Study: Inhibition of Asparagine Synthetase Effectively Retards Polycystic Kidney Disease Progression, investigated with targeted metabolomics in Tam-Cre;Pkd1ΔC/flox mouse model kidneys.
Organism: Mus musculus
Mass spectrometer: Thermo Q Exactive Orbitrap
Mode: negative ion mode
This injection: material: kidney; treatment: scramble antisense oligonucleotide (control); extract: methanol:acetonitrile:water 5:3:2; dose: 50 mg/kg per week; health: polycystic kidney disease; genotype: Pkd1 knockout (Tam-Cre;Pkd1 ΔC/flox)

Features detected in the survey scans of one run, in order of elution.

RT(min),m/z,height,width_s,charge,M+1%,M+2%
1.79,364.717,6.2e5,1,-,-,-
1.79,422.930,4.8e5,1,-,-,-
1.79,134.047,3.6e5,1,-,-,-
1.79,408.914,3.6e5,1,-,-,-
1.79,193.080,3.6e5,1,2,21,-
1.79,400.883,2.1e5,1,-,-,-
1.79,251.969,2.0e5,1,-,-,-
1.79,200.088,2.0e5,1,-,-,-
1.79,427.902,1.9e5,1,-,-,-
1.79,252.967,1.5e5,1,-,-,-
1.79,402.881,1.3e5,1,-,-,-
1.79,398.885,1.2e5,1,-,-,-
1.79,332.059,8.6e4,1,-,-,-
1.79,425.904,7.9e4,1,-,-,-
1.79,407.155,7.8e4,1,-,-,-
1.79,191.075,7.7e4,2,-,-,-
1.79,441.107,7.5e4,1,-,-,-
1.79,213.113,7.3e4,4,-,-,-
1.79,225.113,6.9e4,6,-,-,-
1.79,231.124,6.7e4,2,-,-,-
1.80,214.145,5.9e5,1,-,-,-
1.80,399.188,3.7e5,2,1,16,10
1.80,349.002,2.0e5,1,-,-,-
1.80,337.039,2.0e5,1,-,-,-
1.80,459.618,1.5e5,1,-,-,-
1.80,361.202,1.5e5,2,-,-,-
1.80,200.129,1.4e5,1,-,-,-
1.80,273.146,9.5e4,1,-,-,-
1.80,165.056,9.2e4,2,-,-,-
1.80,275.150,8.3e4,2,-,-,-
1.80,217.018,6.8e4,1,-,-,-
1.80,234.064,2.9e5,1,-,-,-
1.80,244.155,2.7e5,1,-,-,-
1.80,381.124,2.7e5,1,-,-,-
1.80,485.634,2.4e5,1,2,34,-
1.80,415.197,1.7e5,1,-,-,-
1.80,307.130,1.7e5,1,-,-,-
1.80,257.139,1.7e5,2,-,-,-
1.80,227.129,1.4e5,4,-,-,-
1.80,587.692,9.5e4,1,-,-,-
1.80,589.707,9.4e4,1,-,-,-
1.80,588.699,9.3e4,1,-,-,-
1.80,377.070,8.5e4,1,-,-,-
1.80,183.103,8.4e4,5,-,-,-
1.80,527.144,8.3e4,1,-,-,-
1.81,236.096,4.4e5,1,-,-,-
1.81,353.033,4.1e5,1,-,-,-
1.81,241.574,3.8e5,1,-,-,-
1.81,417.213,2.3e5,1,-,-,-
1.81,483.152,1.8e5,1,-,-,-
1.81,313.177,1.8e5,1,-,-,-
1.81,202.091,1.7e5,1,-,-,-
1.81,226.145,1.7e5,1,-,-,-
1.81,246.117,1.5e5,1,-,-,-
1.81,299.161,1.5e5,2,-,-,-
1.81,316.152,1.2e5,1,-,-,-
1.81,269.140,1.2e5,2,-,-,-
1.81,239.129,1.1e5,2,-,-,-
1.81,242.070,1.1e5,1,-,-,-
1.81,276.128,1.0e5,1,-,-,-
1.81,181.087,1.0e5,2,-,-,-
1.81,193.090,1.0e5,2,-,-,-
1.81,343.176,9.7e4,2,-,-,-
1.81,473.634,9.6e4,1,-,-,-
1.81,273.134,9.5e4,4,-,-,-
1.81,285.171,8.1e4,4,-,-,-
1.81,211.098,7.9e4,2,-,-,-
1.81,115.076,2.9e5,3,-,-,-
1.81,245.139,2.5e5,2,-,-,-
1.81,283.166,2.2e5,2,1,17,-
1.81,247.072,2.1e5,1,-,-,-
1.81,269.151,1.8e5,2,-,-,-
1.81,178.124,1.7e5,1,-,-,-
1.81,193.087,1.2e5,1,-,-,-
1.82,249.078,7.5e5,1,2,28,-
1.82,207.106,4.4e5,1,-,-,-
1.82,301.166,3.7e5,1,-,-,-
1.82,329.191,3.4e5,1,1,14,-
1.82,173.118,3.3e5,3,-,-,-
1.82,519.149,1.4e5,1,-,-,-
1.82,499.650,1.2e5,1,-,-,-
1.82,258.117,8.2e4,2,-,-,-
1.82,297.171,6.4e4,4,-,-,-
1.82,218.122,2.5e5,1,-,-,-
1.82,401.218,2.2e5,2,-,-,-
1.82,281.143,1.6e5,2,-,-,-
1.82,540.745,1.5e5,1,-,-,-
1.82,558.755,1.4e5,1,-,-,-
1.82,487.650,1.4e5,2,-,-,-
1.82,156.991,1.1e5,7,-,-,-
1.82,243.124,9.4e4,3,-,-,-
1.82,403.189,7.3e4,1,-,-,-
1.82,301.202,6.7e4,4,-,-,-
1.82,177.095,6.6e4,3,-,-,-
1.83,569.333,7.6e5,1,1,39,-
1.83,442.817,5.6e5,1,-,-,-
1.83,484.786,5.0e5,1,-,-,-
1.83,444.815,4.9e5,1,-,-,-
1.83,560.753,4.7e5,1,1,22,82
1.83,293.179,4.3e5,2,1,9,-
